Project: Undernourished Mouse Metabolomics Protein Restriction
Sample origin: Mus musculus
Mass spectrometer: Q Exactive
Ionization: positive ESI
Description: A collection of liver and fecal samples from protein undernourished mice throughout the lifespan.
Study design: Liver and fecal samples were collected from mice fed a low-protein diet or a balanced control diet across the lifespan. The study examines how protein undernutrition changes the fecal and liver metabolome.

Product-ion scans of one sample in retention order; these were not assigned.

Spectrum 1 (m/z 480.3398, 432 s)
104.1057 100
480.3380 32
86.0953 26
184.0711 16
124.9984 15
60.0803 10
126.0204 8
149.0945 4
165.0889 4
462.2628 3
71.0721 3

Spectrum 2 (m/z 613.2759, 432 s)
462.2612 100
126.0204 69
480.2717 62
498.2820 46
337.2481 36
209.1298 22
516.2916 21
319.2377 19
208.0611 16
227.1405 16
199.1458 12
159.1148 11
213.1610 10
105.0686 10

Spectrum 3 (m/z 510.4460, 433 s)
189.1251 100
149.0942 71
411.3576 36
165.0892 31
81.0689 14
95.0844 14
175.1093 14
203.1406 9
439.3143 8
69.0691 8
93.0688 8
118.0849 8
109.0999 7
457.3212 6

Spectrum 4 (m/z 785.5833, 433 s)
357.2740 100
81.0689 16
95.0844 15
107.0842 13
135.1151 12
339.2635 11
109.0999 10
147.1151 10
121.0998 10
93.0687 9
215.1767 9
133.0996 9
149.1307 8
161.1305 8

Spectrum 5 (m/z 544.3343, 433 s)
184.0711 100
104.1057 100
86.0954 57
544.3331 36
124.9984 29
60.0803 17
526.3229 8
71.0721 6
98.9828 3
67.0535 3
152.0549 3

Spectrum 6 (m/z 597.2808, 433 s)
464.2771 100
126.0205 41
482.2874 19
201.1614 14
339.2636 9
81.0689 8
95.0842 8
147.1148 8
121.0997 8
107.0841 8
119.0841 7
208.0615 7
215.1768 7
133.0994 7

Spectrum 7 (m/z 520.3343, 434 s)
184.0711 100
104.1057 98
86.0954 51
520.3336 42
124.9984 29
60.0803 17
165.0890 10
502.3229 8
71.0721 6
67.0535 4
81.0690 3

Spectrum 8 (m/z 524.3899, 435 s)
132.1004 100
86.0954 92
165.0891 14
126.0204 10
81.0689 4
75.0255 4
399.2844 3
205.1200 3
119.0841 3
95.0843 3
69.0690 3

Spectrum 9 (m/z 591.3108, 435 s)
301.1509 100
180.0997 53
303.1664 26
273.1561 15
299.1353 10
124.0743 10
466.2279 9
467.2314 6
214.1436 5
343.1603 5
138.0898 3
120.0793 3
227.1150 3

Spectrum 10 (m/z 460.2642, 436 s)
119.0841 100
135.0788 21
107.0842 14
165.0891 7
415.2062 7
69.0327 5
281.1342 4
91.0529 4
81.0689 4

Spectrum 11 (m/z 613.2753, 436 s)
462.2611 100
126.0204 76
480.2712 62
498.2818 41
337.2478 40
319.2379 23
516.2923 23
209.1299 21
227.1402 18
199.1456 18
208.0611 15
213.1610 14
159.1149 13
157.0993 13

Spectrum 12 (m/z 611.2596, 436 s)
478.2560 100
126.0204 73
335.2328 60
514.2772 55
460.2461 40
208.0613 24
496.2668 23
317.2226 17
531.3052 16
235.1454 14
157.0994 12
353.2422 12
227.1395 12
209.1305 11

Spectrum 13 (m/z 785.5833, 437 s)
357.2740 100
81.0689 13
95.0844 13
107.0842 12
339.2638 10
135.1152 10
93.0688 9
121.0997 9
109.0999 8
161.1306 8
215.1769 8
147.1151 8
149.1307 7
133.0997 7

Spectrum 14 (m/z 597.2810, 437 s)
464.2772 100
126.0206 43
482.2872 20
201.1614 12
215.1767 9
81.0688 8
161.1305 7
208.0609 7
95.0845 7
107.0841 7
93.0688 7
159.1147 7
339.2618 7
133.0998 6

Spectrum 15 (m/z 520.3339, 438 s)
184.0712 100
104.1058 83
86.0954 44
520.3335 36
124.9984 28
60.0803 15
165.0889 9
502.3278 6
71.0720 5
81.0690 5
67.0535 4
95.0842 4
69.0691 3

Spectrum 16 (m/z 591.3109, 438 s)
301.1509 100
180.0997 51
303.1666 29
273.1561 12
466.2278 11
124.0742 10
299.1353 10
467.2308 6
343.1607 5
241.1297 4
138.0898 4
591.3066 4
120.0793 3
259.1408 3

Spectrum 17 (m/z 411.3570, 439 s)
189.1251 100
149.0943 87
411.3559 28
175.1097 27
84.0798 19
174.1019 14
203.1406 13
358.2774 13
81.0689 10
95.0844 9
69.0691 9
357.2740 7
93.0688 7
121.0998 7

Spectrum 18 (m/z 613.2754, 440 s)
462.2610 100
126.0204 67
480.2716 61
498.2816 46
337.2477 35
209.1300 22
319.2382 20
516.2923 19
227.1402 16
208.0613 15
159.1148 15
199.1457 12
81.0688 11
157.0993 11

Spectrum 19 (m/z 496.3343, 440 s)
184.0711 100
86.0953 30
124.9983 19
60.0802 6
165.0890 5
496.3326 4
104.1058 4

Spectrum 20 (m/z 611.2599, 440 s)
478.2560 100
126.0204 71
514.2764 58
335.2319 46
460.2453 37
496.2665 26
208.0614 21
317.2218 17
531.3033 17
227.1401 15
235.1451 12
183.1147 11
353.2439 11
209.1293 11

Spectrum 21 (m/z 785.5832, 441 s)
357.2739 100
95.0844 13
81.0689 13
107.0842 11
339.2639 11
135.1152 10
121.0997 9
93.0688 9
109.0999 8
147.1151 8
133.0996 8
119.0842 7
215.1768 7
161.1305 7

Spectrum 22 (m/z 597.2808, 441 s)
464.2770 100
126.0204 38
201.1614 15
482.2851 15
81.0689 9
339.2635 9
107.0845 9
215.1772 9
121.0997 9
119.0842 9
161.1307 8
147.1151 8
208.0611 8
95.0844 7

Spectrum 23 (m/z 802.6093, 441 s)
357.2740 100
375.2841 14
410.3204 11
95.0843 10
135.1151 8
81.0689 7
121.0997 7
339.2635 7
107.0842 7
109.0999 6
147.1152 6
93.0688 5
161.1305 5
119.0841 5

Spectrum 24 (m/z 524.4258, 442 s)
86.0954 100
132.1003 98
165.0890 28
425.3356 15
81.0689 6
95.0844 6
443.3462 6
69.0691 6
109.1001 5
205.1203 4

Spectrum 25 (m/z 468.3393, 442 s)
104.1057 100
184.0710 35
86.0953 31
468.3445 24
124.9984 17
60.0802 12
415.3150 10
397.3041 5
71.0721 4

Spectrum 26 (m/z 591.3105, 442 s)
301.1508 100
180.0997 50
303.1664 29
466.2267 14
273.1562 12
299.1350 12
124.0743 9
467.2315 8
343.1609 7
591.3107 5
120.0791 4
259.1408 3
300.1389 3
227.1151 3

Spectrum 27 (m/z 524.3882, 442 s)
132.1003 100
86.0953 100
165.0890 20
425.3356 15
443.3455 6
69.0692 6
81.0689 5
95.0844 5
109.0998 4
205.1191 3
126.0208 3

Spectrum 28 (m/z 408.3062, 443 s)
355.2583 100
373.2688 50
337.2482 34
408.3046 18
81.0689 11
119.0842 11
147.1152 11
107.0843 11
159.1149 11
213.1608 10
133.0995 10
93.0688 9
105.0685 9
95.0844 9

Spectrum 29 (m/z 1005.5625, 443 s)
462.2615 100
498.2820 84
126.0205 80
480.2718 52
337.2483 48
516.2928 44
533.3182 42
319.2385 32
209.1301 29
227.1396 19
208.0611 17
157.0993 14
213.1617 13
199.1458 12

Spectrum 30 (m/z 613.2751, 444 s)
462.2614 100
126.0204 65
480.2715 57
498.2822 45
337.2480 33
516.2918 20
209.1300 20
319.2380 19
227.1400 14
199.1457 13
159.1150 12
208.0613 11
157.0993 11
213.1613 9

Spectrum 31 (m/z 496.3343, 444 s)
184.0712 100
86.0954 30
124.9984 20
165.0890 11
104.1058 10
496.3336 8
60.0803 7
81.0689 3

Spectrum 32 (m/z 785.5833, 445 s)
357.2740 100
81.0689 15
95.0844 14
107.0842 12
339.2639 11
135.1152 10
121.0998 8
147.1150 8
109.0998 8
133.0997 8
93.0688 8
161.1303 7
215.1767 7
119.0841 6

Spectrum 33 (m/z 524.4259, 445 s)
86.0954 100
132.1003 96
165.0890 23
425.3361 14
69.0690 5
443.3467 5
81.0689 5
95.0844 5
109.1000 3
205.1203 3

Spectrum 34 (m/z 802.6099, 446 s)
357.2741 100
375.2845 13
410.3210 12
339.2635 8
95.0844 8
81.0689 8
135.1152 8
107.0842 7
215.1772 6
121.0997 6
161.1307 5
149.1307 5
147.1152 5
109.0998 5

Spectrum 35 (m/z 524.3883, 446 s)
86.0954 100
132.1004 95
165.0892 17
425.3363 9
81.0690 5
69.0692 5
443.3458 4
95.0844 4

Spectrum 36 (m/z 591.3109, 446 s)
301.1510 100
180.0998 58
303.1665 30
343.1608 19
466.2284 12
273.1557 12
299.1348 12
124.0744 10
591.3078 9
467.2310 9
259.1408 4
214.1435 4
136.0740 4
120.0793 4

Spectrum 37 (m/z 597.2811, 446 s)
464.2771 100
126.0205 42
482.2881 15
201.1613 12
95.0842 9
133.0995 9
339.2646 8
215.1767 8
121.1000 8
119.0840 8
107.0842 7
208.0605 6
81.0690 6
93.0688 6

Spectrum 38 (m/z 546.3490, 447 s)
104.1058 100
184.0712 93
86.0954 52
546.3488 42
124.9984 31
60.0803 18
528.3381 8
413.2999 8
71.0722 6
98.9829 4

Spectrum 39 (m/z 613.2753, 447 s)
462.2614 100
480.2715 65
126.0205 62
498.2819 45
337.2483 35
209.1300 20
516.2926 19
319.2382 18
227.1406 17
199.1458 14
208.0612 14
157.0993 13
213.1612 13
159.1150 11

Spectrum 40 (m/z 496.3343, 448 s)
104.1058 100
184.0712 95
86.0954 51
496.3337 42
124.9985 26
60.0803 16
478.3236 7
71.0722 6
57.0695 4
98.9830 3

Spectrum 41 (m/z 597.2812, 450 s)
464.2771 100
126.0204 44
482.2882 17
201.1614 13
81.0687 10
161.1305 10
107.0841 10
339.2648 9
119.0844 8
95.0844 8
121.0996 8
135.1151 7
147.1153 7
321.2539 7

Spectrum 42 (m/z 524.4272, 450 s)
86.0954 100
132.1003 91
165.0891 19
425.3362 11
184.0711 11
443.3472 5
95.0844 5
81.0689 5
69.0691 5
185.0745 4
109.1001 3
75.0254 3
470.3394 3
205.1200 3

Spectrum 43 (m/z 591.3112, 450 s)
301.1509 100
180.0998 45
303.1663 30
343.1612 28
591.3090 15
299.1348 12
466.2280 11
273.1560 10
124.0740 10
467.2318 9
136.0741 5
164.0682 5
165.0891 4
259.1407 4

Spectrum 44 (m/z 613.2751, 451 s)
462.2612 100
126.0204 64
480.2714 57
498.2820 44
337.2482 32
209.1299 19
516.2920 19
319.2375 16
227.1407 15
208.0614 13
159.1150 12
157.0994 11
199.1455 10
105.0687 10

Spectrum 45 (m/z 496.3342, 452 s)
104.1057 100
184.0711 97
86.0953 51
496.3333 40
124.9983 26
60.0802 14
478.3230 7
71.0721 5
57.0694 4

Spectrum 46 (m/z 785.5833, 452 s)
357.2740 100
95.0844 15
81.0689 14
107.0843 12
135.1152 12
339.2639 11
121.0998 10
109.0999 10
147.1151 9
215.1767 9
161.1305 9
133.0996 8
93.0687 8
105.0686 8

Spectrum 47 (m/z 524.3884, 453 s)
86.0954 100
132.1003 90
165.0891 33
425.3359 13
443.3459 10
81.0688 6
184.0707 6
95.0844 6
69.0691 5
109.1000 5
470.3426 5
205.1195 4
75.0254 4

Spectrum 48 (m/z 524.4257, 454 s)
132.1004 100
86.0954 93
165.0891 47
425.3355 17
443.3463 13
184.0711 13
69.0692 9
81.0689 8
95.0844 8
109.1001 7
205.1199 5
75.0253 4
470.3374 4
126.0205 4

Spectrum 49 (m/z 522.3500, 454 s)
184.0712 100
86.0954 33
124.9984 22
60.0803 7
104.1058 6
522.3479 6

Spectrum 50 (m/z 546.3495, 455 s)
184.0711 100
104.1058 91
86.0954 55
546.3491 37
124.9984 27
413.2993 24
60.0802 15
395.2895 8
466.3449 7
71.0719 6
528.3356 6
98.9831 5
107.0843 5
95.0845 5

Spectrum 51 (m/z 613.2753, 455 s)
462.2614 100
126.0205 65
480.2718 61
498.2818 45
337.2480 36
319.2379 21
516.2930 21
209.1299 20
227.1404 16
199.1459 14
208.0612 14
159.1150 13
157.0994 11
227.1758 11

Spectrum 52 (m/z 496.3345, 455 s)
184.0712 100
104.1058 96
86.0954 51
496.3337 42
124.9984 27
60.0803 17
478.3232 9
71.0722 5
57.0694 4
95.0845 3

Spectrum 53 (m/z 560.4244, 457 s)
165.0890 100
116.0692 61
427.3518 26
70.0643 25
137.0946 6
205.1200 6
104.1057 5
69.0690 4
109.0996 4
151.0736 3
81.0689 3

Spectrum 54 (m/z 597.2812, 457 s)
464.2771 100
126.0204 46
482.2863 18
95.0842 11
201.1616 11
339.2636 10
81.0689 9
107.0843 9
133.0995 8
147.1149 8
105.0686 7
145.0993 7
119.0843 7
215.1765 7

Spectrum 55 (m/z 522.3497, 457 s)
184.0712 100
104.1058 95
86.0954 54
522.3489 41
124.9984 27
60.0803 16
504.3391 8
71.0721 6

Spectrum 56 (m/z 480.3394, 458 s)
480.3388 100
104.1058 98
86.0954 86
124.9984 58
184.0711 40
60.0803 18
181.0238 13
71.0721 11
165.0891 10
98.9830 8
240.0964 8
69.0692 5
95.0844 4
81.0689 4

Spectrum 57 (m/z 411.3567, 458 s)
189.1251 100
149.0943 97
84.0798 41
411.3553 31
175.1099 23
174.1022 17
203.1404 9
69.0692 9
95.0843 9
121.0999 5
93.0688 5
81.0689 5
55.0538 4
130.0847 4

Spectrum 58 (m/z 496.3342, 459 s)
184.0711 100
104.1057 84
86.0953 48
496.3335 33
124.9984 26
60.0802 14
478.3234 7
71.0721 5
165.0891 4
81.0688 4
57.0695 4
95.0845 4

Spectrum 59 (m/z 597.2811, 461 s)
464.2771 100
126.0205 54
482.2878 19
201.1609 14
215.1761 12
81.0689 12
208.0613 12
95.0843 12
107.0845 11
147.1151 9
86.0954 9
133.0996 9
135.1152 8
105.0686 8

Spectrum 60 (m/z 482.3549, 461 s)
104.1058 100
482.3553 35
86.0954 25
184.0712 19
124.9984 15
60.0803 10
71.0722 3
